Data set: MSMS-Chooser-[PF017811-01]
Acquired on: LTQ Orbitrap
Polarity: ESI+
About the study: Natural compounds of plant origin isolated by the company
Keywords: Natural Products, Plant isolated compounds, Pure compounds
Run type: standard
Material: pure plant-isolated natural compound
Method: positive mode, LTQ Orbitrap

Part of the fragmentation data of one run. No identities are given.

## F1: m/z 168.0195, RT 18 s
61.011	25
62.019	11
62.990	67
64.986	5
72.937	5
78.014	100
79.021	37
80.009	7
90.948	4
99.011	10
108.016	61
114.986	19
123.991	15
129.012	8
131.007	6
134.920	7
134.956	55
138.018	31
144.987	22
145.985	6
150.951	44
152.966	24

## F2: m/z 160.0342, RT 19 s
63.998	3
65.994	5
79.022	74
80.021	21
80.025	61
81.017	100
82.021	61
118.001	3

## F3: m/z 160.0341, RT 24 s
63.998	4
65.994	5
79.022	70
80.021	19
80.025	62
81.017	100
82.021	61

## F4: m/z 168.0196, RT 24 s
61.011	23
62.019	10
62.990	63
64.986	4
72.938	5
78.014	100
79.021	37
80.009	6
90.948	5
99.011	5
108.016	42
114.986	18
123.991	14
129.013	5
131.007	5
134.919	6
134.956	40
138.018	22
144.988	21
145.985	6
150.951	39
152.966	22

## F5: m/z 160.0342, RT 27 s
63.998	4
65.994	5
79.022	73
80.021	21
80.025	62
81.017	100
82.021	60

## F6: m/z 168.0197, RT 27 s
61.011	24
62.019	9
62.990	64
64.986	4
72.938	4
78.014	100
79.021	38
80.009	7
90.948	5
99.011	6
108.016	36
114.986	18
123.991	15
129.012	8
131.007	5
134.920	6
134.956	42
138.018	20
144.988	23
145.985	7
150.951	41
152.966	26

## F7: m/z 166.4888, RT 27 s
61.011	22
62.019	18
62.990	54
78.014	100
79.022	48
113.988	6
114.986	16
115.983	5
122.993	7
123.991	10
124.990	7
132.924	3
132.961	21
134.956	17
143.990	11
144.987	12
145.986	4
148.956	23
150.951	24
150.971	10
152.966	12
153.959	4

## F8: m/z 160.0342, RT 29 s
63.998	3
65.994	5
79.022	72
80.021	21
80.025	63
81.017	100
82.021	62

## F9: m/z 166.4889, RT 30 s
61.011	16
62.019	19
62.990	53
78.014	100
79.022	48
113.988	7
114.986	12
115.984	4
122.993	8
123.991	11
124.990	8
132.960	22
134.919	6
134.956	19
143.990	12
144.988	15
145.989	4
148.955	17
150.951	23
150.971	10
152.966	11
153.959	5

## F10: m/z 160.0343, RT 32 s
63.998	4
65.994	4
79.022	73
80.021	20
80.025	61
81.017	100
82.021	60

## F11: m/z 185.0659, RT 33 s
61.011	6
62.019	12
62.990	12
65.006	73
78.014	35
79.022	32
81.017	3
107.052	100
114.986	8
115.984	5
123.991	8
124.991	25
133.997	3
134.920	3
145.987	14
150.951	4
152.951	6
153.959	16
154.993	13
168.962	6
170.961	5
182.944	3

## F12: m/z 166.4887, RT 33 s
61.011	23
62.019	19
62.990	56
78.014	100
79.021	44
88.952	5
113.988	7
114.986	15
115.984	6
122.994	6
123.991	14
124.990	9
132.960	22
134.920	6
134.956	18
143.990	10
144.988	15
148.956	22
150.951	20
150.971	9
152.966	14
153.959	5

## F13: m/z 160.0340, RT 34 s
63.998	3
65.994	4
79.022	75
80.021	19
80.025	62
81.017	100
82.021	67

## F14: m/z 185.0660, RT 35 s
62.019	2
62.991	2
65.006	28
78.014	7
79.022	13
107.053	100
124.991	5
145.987	4
153.959	3
154.993	2

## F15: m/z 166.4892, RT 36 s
61.011	23
62.019	22
62.990	59
78.014	100
79.022	49
88.953	4
90.948	4
113.988	7
114.986	22
122.994	6
123.991	15
124.990	12
132.960	20
134.919	6
134.955	19
143.990	23
144.988	15
145.986	5
148.955	19
150.951	28
150.971	11
152.967	14

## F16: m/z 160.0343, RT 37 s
63.998	4
65.994	4
79.022	72
80.021	21
80.025	64
81.017	100
82.021	64

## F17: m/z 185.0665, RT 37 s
61.011	3
62.019	7
62.991	6
65.006	26
78.014	21
79.022	23
107.053	100
114.986	3
115.985	3
123.992	4
124.991	16
133.997	2
144.988	3
145.987	9
152.950	3
153.960	9
154.994	9
168.961	4
170.961	3

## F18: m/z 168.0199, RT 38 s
61.011	21
62.019	10
62.991	62
78.014	100
79.022	36
80.010	6
89.940	4
90.948	5
99.011	3
108.016	30
114.986	15
123.991	15
129.013	6
131.007	3
134.920	6
134.956	42
136.952	4
138.018	15
144.988	22
145.985	6
150.951	40
152.966	23

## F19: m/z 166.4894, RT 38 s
61.011	23
62.019	20
62.991	63
78.014	100
79.022	51
88.953	5
113.988	9
114.986	15
115.984	8
120.081	5
122.994	11
123.992	15
124.991	12
132.961	19
134.919	5
134.956	20
143.990	13
144.987	20
148.956	20
150.951	23
150.971	10
152.967	11

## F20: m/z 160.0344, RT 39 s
63.998	3
65.994	5
79.022	74
80.021	20
80.025	65
81.017	100
82.021	66

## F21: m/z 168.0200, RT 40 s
61.011	24
62.019	9
62.990	66
64.986	4
72.937	4
78.014	100
79.021	37
80.009	5
89.940	4
90.948	4
99.011	4
108.016	28
114.986	18
123.991	15
129.012	6
134.919	6
134.956	44
138.018	18
144.987	20
145.985	5
150.951	42
152.966	24

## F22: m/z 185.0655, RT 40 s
61.011	8
62.019	26
62.990	24
65.006	31
78.014	79
79.021	69
107.052	100
114.986	18
115.985	11
123.991	20
124.991	56
136.919	5
137.977	5
144.986	6
145.987	32
150.951	9
151.943	4
152.951	14
153.959	31
154.993	24
168.961	12
170.961	11

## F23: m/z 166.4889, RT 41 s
61.011	24
62.019	20
62.991	64
78.014	100
79.022	53
88.953	7
113.989	6
114.986	12
115.984	10
122.994	6
123.992	13
124.990	10
132.961	25
134.956	18
143.990	14
144.988	15
145.987	7
148.956	18
150.951	29
150.971	10
152.967	9
153.960	6

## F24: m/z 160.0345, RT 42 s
63.998	4
65.994	5
79.022	71
80.021	20
80.025	62
81.017	100
82.021	59

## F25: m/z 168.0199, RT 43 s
61.011	23
62.019	11
62.991	65
64.986	4
72.938	4
78.014	100
79.022	36
80.010	7
90.948	5
99.012	5
108.016	34
114.986	17
123.991	15
129.012	5
134.920	5
134.956	43
136.952	4
138.018	20
144.988	22
145.986	6
150.951	40
152.967	25

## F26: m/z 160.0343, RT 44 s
63.998	3
65.994	6
79.022	75
80.021	21
80.025	65
81.017	100
82.021	64
118.001	3

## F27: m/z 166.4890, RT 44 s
61.011	18
62.019	20
62.990	66
70.942	5
78.014	100
79.022	58
88.953	6
113.988	11
114.986	12
115.984	11
122.993	9
123.991	10
124.990	14
132.960	26
134.956	14
143.990	11
144.987	10
148.955	17
150.951	24
150.971	16
152.966	8
153.958	7

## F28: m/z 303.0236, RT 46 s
55.935	8
61.011	27
62.019	91
63.022	36
71.930	12
72.937	7
90.948	15
137.011	8
151.081	6
151.959	11
161.943	8
165.006	56
183.016	7
220.001	6
223.943	49
224.911	14
224.946	100
225.008	34
241.955	8
242.183	9
242.957	10
257.199	8

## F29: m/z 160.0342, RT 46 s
63.998	4
65.994	4
79.022	72
80.021	19
80.025	64
81.018	100
82.021	57
118.001	2

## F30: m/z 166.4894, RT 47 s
61.011	20
62.019	24
62.991	58
78.014	100
79.022	58
88.953	7
113.988	12
114.986	11
115.984	6
120.080	5
123.992	16
124.990	19
132.961	20
134.956	16
143.990	15
144.988	14
145.986	8
148.956	19
150.951	15
150.971	13
152.966	9
153.959	8

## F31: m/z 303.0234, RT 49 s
61.011	27
62.019	98
63.018	10
63.022	23
71.930	15
72.938	9
90.948	8
135.921	7
137.011	16
146.996	7
161.943	7
162.944	10
165.006	56
179.951	7
180.956	8
201.068	6
223.943	42
224.910	20
224.946	100
225.010	33
241.954	7
242.956	16

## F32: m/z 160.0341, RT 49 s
63.998	3
65.994	5
79.022	68
80.021	20
80.025	62
81.017	100
82.021	67
118.002	3

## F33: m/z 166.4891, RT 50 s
61.011	23
62.019	21
62.991	53
78.014	100
79.022	50
113.989	9
114.986	15
115.984	9
122.994	9
123.991	18
124.991	13
132.961	19
134.920	7
134.956	19
143.990	11
144.988	8
145.986	9
148.956	17
150.951	28
150.971	11
152.967	11
153.959	6

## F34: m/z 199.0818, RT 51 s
50.065	2
57.071	17
65.006	100
83.058	3
121.068	83

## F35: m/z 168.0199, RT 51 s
61.011	22
62.019	8
62.991	59
64.986	5
72.938	5
78.014	100
79.022	37
80.010	8
90.948	4
99.011	7
108.016	34
114.986	14
123.991	13
129.013	6
131.006	5
134.919	6
134.956	41
138.018	19
144.988	20
145.985	6
150.951	39
152.966	26

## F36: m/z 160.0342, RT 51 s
63.998	3
65.994	5
79.022	73
80.021	21
80.025	63
81.017	100
82.021	67
118.001	4

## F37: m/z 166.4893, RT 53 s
61.011	26
62.019	25
62.991	59
78.014	100
79.022	54
81.018	9
88.953	12
113.988	7
114.986	12
115.984	13
123.992	20
124.990	16
132.961	24
134.956	17
143.990	12
144.988	11
145.986	11
148.956	19
150.951	28
150.971	10
152.967	10
153.959	9

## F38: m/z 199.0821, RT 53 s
57.071	36
65.006	31
79.022	5
121.068	100

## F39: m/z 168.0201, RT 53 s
61.011	25
62.019	11
62.991	67
72.937	5
78.014	100
79.022	40
80.009	8
81.017	4
90.948	4
99.011	6
108.016	34
114.986	16
123.991	14
129.013	7
131.007	4
134.920	7
134.956	45
138.018	24
144.988	23
145.985	5
150.951	44
152.966	23

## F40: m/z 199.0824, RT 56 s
57.071	34
65.006	15
79.022	4
121.068	100

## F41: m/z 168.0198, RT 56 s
61.011	23
62.019	10
62.991	71
64.986	4
72.937	4
78.014	100
79.022	38
80.010	7
99.011	5
108.016	43
114.986	16
123.991	16
129.013	7
131.007	4
134.920	8
134.956	45
136.952	4
138.018	20
144.988	23
145.986	7
150.951	42
152.966	24

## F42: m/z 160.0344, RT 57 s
63.998	4
65.994	5
79.022	75
80.021	24
80.025	65
81.017	100
82.021	65
118.002	5

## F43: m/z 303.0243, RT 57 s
55.935	9
61.011	24
62.019	100
63.018	10
63.022	23
65.951	5
71.930	11
72.938	7
80.023	5
137.012	8
146.996	8
165.006	40
180.955	6
183.017	7
223.943	38
224.912	8
224.945	86
225.009	23
242.957	10

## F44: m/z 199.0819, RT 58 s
57.071	30
65.006	17
74.097	5
79.022	6
121.068	100
162.865	2

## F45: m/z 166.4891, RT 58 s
61.011	22
62.019	28
62.991	52
78.014	100
79.022	58
84.960	11
88.953	10
113.988	12
114.986	16
115.984	18
120.081	7
123.991	23
124.990	20
132.961	15
134.920	10
134.956	12
144.988	13
145.985	7
148.955	16
150.951	25
150.971	12
153.959	13

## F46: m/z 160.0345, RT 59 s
61.011	2
63.998	3
65.994	5
79.022	74
80.021	22
80.025	70
81.017	100
82.021	66
118.002	6

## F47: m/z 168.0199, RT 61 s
61.011	23
62.019	11
62.990	66
64.986	5
72.937	4
78.014	100
79.022	40
80.009	7
90.948	4
99.011	8
108.016	42
114.986	17
123.991	12
129.012	10
131.007	5
134.919	7
134.956	45
138.018	21
144.988	21
145.985	5
150.951	42
152.967	24

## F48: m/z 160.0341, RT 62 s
63.998	4
65.994	5
72.081	2
79.022	76
80.021	21
80.025	67
81.017	100
82.021	65
118.002	8

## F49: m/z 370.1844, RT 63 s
57.050	6
73.939	6
84.960	16
91.119	7
158.928	17
176.938	12
179.189	7
180.102	12
186.923	9
204.932	14
214.917	32
232.928	100
250.938	68
292.930	33
310.941	16
352.173	13
370.184	12

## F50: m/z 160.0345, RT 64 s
63.998	4
65.994	4
79.022	74
80.021	22
80.025	68
81.017	100
82.021	64
118.001	8

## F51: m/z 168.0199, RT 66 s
61.011	22
62.019	11
62.991	62
72.938	4
78.014	100
79.022	37
80.009	7
90.948	6
99.011	6
108.016	54
114.986	15
123.991	16
129.013	8
131.007	6
134.920	8
134.956	44
138.018	27
144.988	24
145.986	6
150.951	40
152.930	4
152.966	24

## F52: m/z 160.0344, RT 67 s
63.998	4
65.994	4
72.081	3
79.022	81
80.021	21
80.025	67
81.017	100
82.021	66
108.996	3
116.005	5
118.001	10

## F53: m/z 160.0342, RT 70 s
63.007	2
63.998	4
65.994	4
79.022	65
80.021	19
80.025	67
81.017	100
82.021	63
92.011	2
108.996	3
116.005	3
118.001	10

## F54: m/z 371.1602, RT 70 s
72.030	5
84.960	18
121.838	5
134.979	5
144.079	5
155.952	5
158.927	14
176.939	5
186.922	14
204.932	18
214.917	18
232.928	100
250.938	63
292.931	18
303.374	5
310.942	18
353.151	7
371.159	14

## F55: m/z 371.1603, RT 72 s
84.960	23
92.004	7
158.927	17
170.925	7
176.938	11
186.923	21
204.933	16
214.917	31
232.928	100
250.939	66
292.931	24
310.942	24
353.150	10
371.159	24

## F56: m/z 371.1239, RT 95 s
55.955	5
84.960	18
89.054	6
101.871	6
131.068	8
158.927	22
176.938	15
186.923	16
204.933	16
214.917	32
222.943	7
232.129	7
232.928	100
236.132	9
250.939	61
266.081	13
284.903	7
292.931	37
310.942	28
312.086	10
324.152	9
343.129	32

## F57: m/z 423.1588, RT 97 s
92.005	8
110.060	6
208.075	14
222.055	11
236.070	36
237.232	6
254.082	13
267.112	11
268.098	8
282.076	21
296.092	26
312.856	7
314.102	31
345.106	7
345.145	100
406.484	6

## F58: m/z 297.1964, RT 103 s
63.952	5
69.938	5
79.022	8
124.112	5
192.962	11
193.970	8
198.139	6
236.984	17
237.908	11
237.960	9
297.196	100

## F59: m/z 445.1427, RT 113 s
53.967	6
53.980	6
58.040	5
59.959	6
166.898	6
214.185	8
218.096	10
221.084	9
280.096	100
323.138	46
445.141	26

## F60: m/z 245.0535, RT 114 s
56.965	6
60.045	3
63.998	5
70.981	3
71.088	4
79.022	100
84.960	7
88.953	20
95.118	4
106.963	5
114.014	4
116.002	9
134.979	5
152.989	5
157.011	7
166.965	10
184.977	27
185.005	7
185.964	8
192.079	5
194.981	4
240.818	4

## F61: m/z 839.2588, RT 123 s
286.174	5
405.144	11
426.097	21
485.135	100
486.137	6
574.119	5
694.683	5

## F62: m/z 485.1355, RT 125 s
92.004	8
94.879	4
183.010	5
188.015	5
209.947	4
268.856	5
346.103	8
402.662	5
405.141	15
426.098	19
485.135	100

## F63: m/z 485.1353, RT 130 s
234.808	5
405.142	14
426.097	16
485.135	100
